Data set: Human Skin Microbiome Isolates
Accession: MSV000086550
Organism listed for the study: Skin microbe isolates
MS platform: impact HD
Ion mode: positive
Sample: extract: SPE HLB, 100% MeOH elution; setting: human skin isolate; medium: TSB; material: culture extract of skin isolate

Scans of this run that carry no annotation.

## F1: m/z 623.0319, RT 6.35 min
strong (>30%): 477.9853 540.0040 558.0158 623.0322
medium (5-30%): 269.9228 287.9345 289.9312 331.9435 351.9514 393.9636 395.9592 413.9708 415.9671 455.9830 457.9771 475.9896 541.0079
weak (<5%): 125.9642 290.9134 291.9269 329.9476 333.9394 352.9337 353.9459 373.9556 478.9858

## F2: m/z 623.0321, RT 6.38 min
strong (>30%): 477.9852 540.0040 558.0147 623.0320
medium (5-30%): 289.9314 291.9276 331.9433 351.9514 353.9456 393.9633 413.9719 415.9670 455.9827 457.9793 475.9902 541.0068
weak (<5%): 269.9231 274.9191 287.9353 290.9146 309.9413 329.9465 333.9402 352.9348 373.9543 395.9577 478.9814

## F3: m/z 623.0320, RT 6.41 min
strong (>30%): 477.9855 540.0039 558.0147 623.0319
medium (5-30%): 125.9648 287.9351 289.9315 331.9442 333.9386 351.9521 393.9642 413.9706 415.9662 455.9825 457.9794 475.9889 541.0036
weak (<5%): 269.9241 290.9150 291.9271 309.9400 329.9493 353.9473 395.9594

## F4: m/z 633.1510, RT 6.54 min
strong (>30%): 633.1505
medium (5-30%): 284.9980 356.0591 357.0580
weak (<5%): 73.0119 194.9824 223.0456 225.0273 285.9970 286.9973 299.0494 300.0607 301.0520 355.0580 358.0648 359.0202 361.0221 631.4384

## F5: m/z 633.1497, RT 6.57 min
strong (>30%): 633.1501
medium (5-30%): 223.0464 299.0515 301.0461 356.0578 357.0589
weak (<5%): 73.0105 125.0708 184.8700 194.9847 224.0485 225.0280 226.0387 268.9826 284.0318 284.9980 285.9953 286.9935 300.0514 303.0059 343.0086 355.0600 358.0596 359.0608 360.0195 361.0249 363.0157 371.0933 630.4971 631.4504

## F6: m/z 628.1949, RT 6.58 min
strong (>30%): 223.0461 225.0272 284.9962 299.0491 355.0609 356.0636
medium (5-30%): 73.0115 149.0203 207.0116 211.1260 224.0483 266.9854 281.0368 282.0397 285.9999 286.9930 297.0687 300.0507 341.0090 357.0580 358.0558 359.0179 360.0211 371.0904 372.0947 373.0862 625.0355
weak (<5%): 226.0271 227.0230 267.9852 283.2488 301.0509 361.0184 445.1158 446.1132 624.0348

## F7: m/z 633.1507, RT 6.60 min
strong (>30%): 633.1495
medium (5-30%): 223.0440 225.0263 301.0451 356.0629 357.0594
weak (<5%): 73.0124 194.9819 209.0623 224.0476 226.0256 227.0319 266.9831 282.0419 283.0366 284.9982 285.9980 286.9930 287.9980 299.0493 300.0621 302.0554 305.0086 355.0614 358.0583 359.0196 359.0509 360.0256 361.0205 371.0894 372.0928 373.0742 374.0867 431.0854 631.4836

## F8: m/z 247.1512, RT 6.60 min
strong (>30%): 124.0592
medium (5-30%): 103.0241 107.0294 120.0537 125.0630 148.0617 154.0505
weak (<5%): 83.0263 149.0634 165.0906

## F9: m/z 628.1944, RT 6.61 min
strong (>30%): 223.0480 225.0274 284.9983 299.0506 355.0608 356.0621 371.0934
medium (5-30%): 73.0102 91.0261 149.0202 167.0316 207.0123 224.0450 227.0045 266.9856 281.0386 283.2544 285.9926 286.9951 297.0703 300.0518 301.0481 341.0130 342.0117 357.0606 358.0552 359.0178 360.0229 361.0146 362.0217 372.0967 429.0833 431.0817 624.0298 625.0403 626.5638

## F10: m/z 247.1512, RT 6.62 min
strong (>30%): 124.0600
medium (5-30%): 83.0248 98.0289 107.0302 120.0523 125.0648 148.0624 149.0666 154.0491 165.0915
weak (<5%): 153.0426 181.0751 189.0931

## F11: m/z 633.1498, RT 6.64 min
strong (>30%): 633.1506
medium (5-30%): 223.0478 225.0302 284.9971 299.0426 301.0496 356.0606 357.0607

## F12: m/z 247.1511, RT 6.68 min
strong (>30%): 124.0595
medium (5-30%): 98.0288 107.0309 120.0528 125.0628 148.0627 154.0504
weak (<5%): 65.9964 70.0291 153.0396 165.0882

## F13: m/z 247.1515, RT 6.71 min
strong (>30%): 124.0593 148.0632
medium (5-30%): 70.0281 98.0291 107.0316 120.0529 154.0511 165.0895 172.0909
weak (<5%): 65.9961 83.0270 103.0232 121.0591 125.0599

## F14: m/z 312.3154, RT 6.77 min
strong (>30%): 312.3143
medium (5-30%): 102.0597
weak (<5%): 128.0809 228.2171 256.2502

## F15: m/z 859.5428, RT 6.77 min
strong (>30%): 859.5434
weak (<5%): 137.1069 283.0127

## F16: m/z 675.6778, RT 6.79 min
strong (>30%): 321.3040 338.3317
medium (5-30%): 83.0522 95.0542 97.0701 111.0875 114.0619 125.1049 135.0903 142.0974 149.1087 303.2926 322.3089 339.3344
weak (<5%): 107.0550 109.0716 111.0513 121.0731 123.0896 125.0685 128.0796 137.1068 139.0864 145.0244 156.1154 163.1254 170.1305 184.1490 198.1638 212.1834 226.1991 240.2164 254.2316 304.2958 340.3379 355.2372

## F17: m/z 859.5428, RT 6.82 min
strong (>30%): 859.5438
weak (<5%): 857.1901

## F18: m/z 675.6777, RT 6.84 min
strong (>30%): 338.3320
medium (5-30%): 97.0698 109.0726 135.0919 149.1080 303.2925 304.2964 321.3044 322.3081 339.3353 355.2383
weak (<5%): 83.0517 95.0542 100.0446 107.0557 111.0870 114.0629 121.0726 123.0893 125.0683 125.1050 128.0805 137.1060 142.0986 156.1152 163.1253 170.1339 177.1429 184.1474 191.1587 198.1669 211.1879 212.1836 226.1986 240.2157 268.2483

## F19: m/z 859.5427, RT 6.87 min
strong (>30%): 859.5436
weak (<5%): 739.4598 857.1934 857.6062

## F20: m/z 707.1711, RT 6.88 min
strong (>30%): 707.1700
medium (5-30%): 355.0597 356.0594 357.0551 359.0218
weak (<5%): 149.0196 167.0322 194.9816 223.0444 224.0465 225.0262 225.0455 226.0223 227.0204 281.0353 283.0375 284.9987 285.9974 286.9947 299.0469 299.2457 300.0544 301.0472 342.0198 343.0043 358.0580 360.0208 361.0155 362.0190 371.0994 372.0988 373.0978 430.0922 431.0827 523.4659 537.4802

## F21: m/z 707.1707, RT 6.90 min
strong (>30%): 707.1708
medium (5-30%): 299.0509 355.0602 356.0637 357.0597 359.0198
weak (<5%): 73.0123 147.0417 194.9839 223.0485 224.0477 225.0262 226.0208 268.9816 283.0379 285.0008 285.9964 286.9949 299.2430 300.0484 301.0479 341.0096 343.0061 358.0588 360.0202 361.0192 362.0231 371.0976 372.0917 373.0903 375.0744 430.0836 431.0775 432.0828 447.1076 537.4781

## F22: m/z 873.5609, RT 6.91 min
strong (>30%): 873.5584
weak (<5%): 565.5169 573.2167 739.4562

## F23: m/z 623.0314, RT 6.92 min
strong (>30%): 477.9855 540.0040 558.0152 623.0311
medium (5-30%): 289.9313 331.9439 351.9516 353.9474 393.9637 413.9719 415.9664 455.9826 457.9778 475.9896 541.0060
weak (<5%): 269.9225 287.9353 290.9149 373.9585 395.9584

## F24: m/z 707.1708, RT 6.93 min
strong (>30%): 707.1704
medium (5-30%): 223.0487 299.0534 355.0627 356.0614 357.0587 361.0178
weak (<5%): 149.0197 167.0341 168.0362 194.9831 224.0458 225.0402 226.0264 266.9821 283.0341 284.9984 285.9972 286.9936 300.0509 301.0472 302.0450 327.2806 343.0030 358.0593 359.0175 360.0151 371.0909 373.0930 429.0831 431.0800 432.0914 495.2650 523.4684 537.4812 551.3250

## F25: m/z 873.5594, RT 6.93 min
strong (>30%): 873.5587
weak (<5%): 873.3913

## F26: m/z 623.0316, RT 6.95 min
strong (>30%): 477.9854 540.0045 558.0151 623.0319
medium (5-30%): 289.9308 329.9476 331.9437 351.9518 393.9644 413.9697 415.9656 455.9815 457.9791 475.9901 541.0070
weak (<5%): 125.9639 269.9234 287.9359 290.9141 291.9263 309.9399 333.9397 353.9470 373.9566 395.9581

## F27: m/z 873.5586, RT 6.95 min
strong (>30%): 873.5589

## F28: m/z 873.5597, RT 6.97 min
strong (>30%): 873.5588

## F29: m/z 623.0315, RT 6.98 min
strong (>30%): 477.9855 540.0043 558.0148 623.0313
medium (5-30%): 289.9312 331.9436 351.9500 393.9626 413.9708 415.9650 455.9821 457.9781 475.9885 541.0068
weak (<5%): 269.9231 287.9339 333.9398 353.9478 478.9847

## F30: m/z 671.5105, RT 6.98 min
strong (>30%): 108.9992 211.1863 283.2497 285.2293 299.2465 311.2837 355.2391 369.2555
medium (5-30%): 81.0000 81.0343 83.0533 85.0695 95.0548 97.0704 109.0709 111.0870 123.0891 124.0930 127.0122 137.1066 183.0436 201.0580 212.1877 243.2139 284.2540 286.2349 297.2318 300.2509 312.2850 313.2257 327.2421 356.2404 370.2574 473.2704 510.4601 668.6251

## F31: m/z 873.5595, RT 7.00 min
strong (>30%): 873.5587

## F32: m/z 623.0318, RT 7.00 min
strong (>30%): 477.9850 540.0045 558.0161 623.0314
medium (5-30%): 289.9294 331.9439 351.9502 353.9465 373.9578 393.9642 413.9709 415.9664 455.9827 457.9782 475.9891 541.0066
weak (<5%): 290.9150 395.9597

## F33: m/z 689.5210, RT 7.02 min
strong (>30%): 108.9988 127.0119 145.0253 211.1872 355.2388 369.2547 686.4401
medium (5-30%): 81.0357 83.0524 84.9950 95.0540 96.9967 97.0702 99.0111 109.0713 111.0865 123.0898 125.1040 137.1064 207.1925 212.1899 225.2033 243.2199 285.2292 299.2453 300.2481 327.2426 356.2427 370.2576 373.2495 387.2653 523.4709 549.4871 550.4965 685.4337 687.4510

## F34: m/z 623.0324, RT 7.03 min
strong (>30%): 477.9858 540.0042 558.0140 623.0308
medium (5-30%): 289.9301 331.9442 351.9501 393.9641 413.9714 415.9665 455.9816 457.9805 475.9893 541.0054
weak (<5%): 269.9235 287.9362 290.9156 329.9489 333.9412 353.9446 373.9555 395.9593 478.9768 559.0186

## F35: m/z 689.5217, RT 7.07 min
strong (>30%): 686.4393 687.4395
medium (5-30%): 81.0361 84.9962 95.0537 97.0698 108.9986 109.0729 123.0871 125.1033 127.0117 137.1068 145.0246 146.0306 151.1246 207.1919 211.1878 225.2026 243.2153 285.2290 299.2450 300.2477 355.2372 369.2554 370.2605 373.2509 387.2680 523.4634 549.4843 685.4373
weak (<5%): 80.9986 96.9966 194.9842 212.1892 356.2430 550.4841

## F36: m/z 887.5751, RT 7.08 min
strong (>30%): 887.5753
weak (<5%): 194.9834 370.2585

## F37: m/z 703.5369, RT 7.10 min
strong (>30%): 145.0248 369.2556 387.2661
medium (5-30%): 83.0514 84.9953 95.0540 96.9978 97.0696 108.9986 109.0716 111.0878 123.0890 125.1053 127.0116 137.1073 151.1241 207.1931 225.2040 243.2162 299.2460 300.2500 370.2590 388.2729
weak (<5%): 68.9975 80.9993 81.0357 85.0702 146.0278 152.1271 194.9831 208.1952 226.2082 327.2463 355.0587 371.2585 523.4656

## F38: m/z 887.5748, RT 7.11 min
strong (>30%): 887.5744

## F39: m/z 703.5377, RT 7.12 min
strong (>30%): 145.0244 369.2549 387.2671
medium (5-30%): 84.9951 95.0540 96.9969 97.0697 108.9988 109.0719 111.0875 123.0891 125.1058 127.0117 137.1070 151.1242 207.1913 225.2044 226.2087 243.2163 299.2467 300.2501 370.2585 388.2698
weak (<5%): 68.9971 80.9996 81.0360 83.0515 85.0674 99.0129 146.0273 208.1961 261.2292 327.2424 355.0612 371.2607 523.4685

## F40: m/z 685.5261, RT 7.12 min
strong (>30%): 299.2455 369.2547
medium (5-30%): 80.9996 81.0375 84.9945 85.0679 95.0538 96.9974 97.0702 108.9987 109.0719 111.0867 123.0887 127.0109 137.1063 151.1233 183.0430 201.0584 207.1912 211.1868 225.2041 226.2070 243.2165 297.2295 300.2502 327.2419 370.2582 685.5181
weak (<5%): 103.0083 124.0934 125.1043 208.1971 261.2262 371.2573 387.2661 523.4678
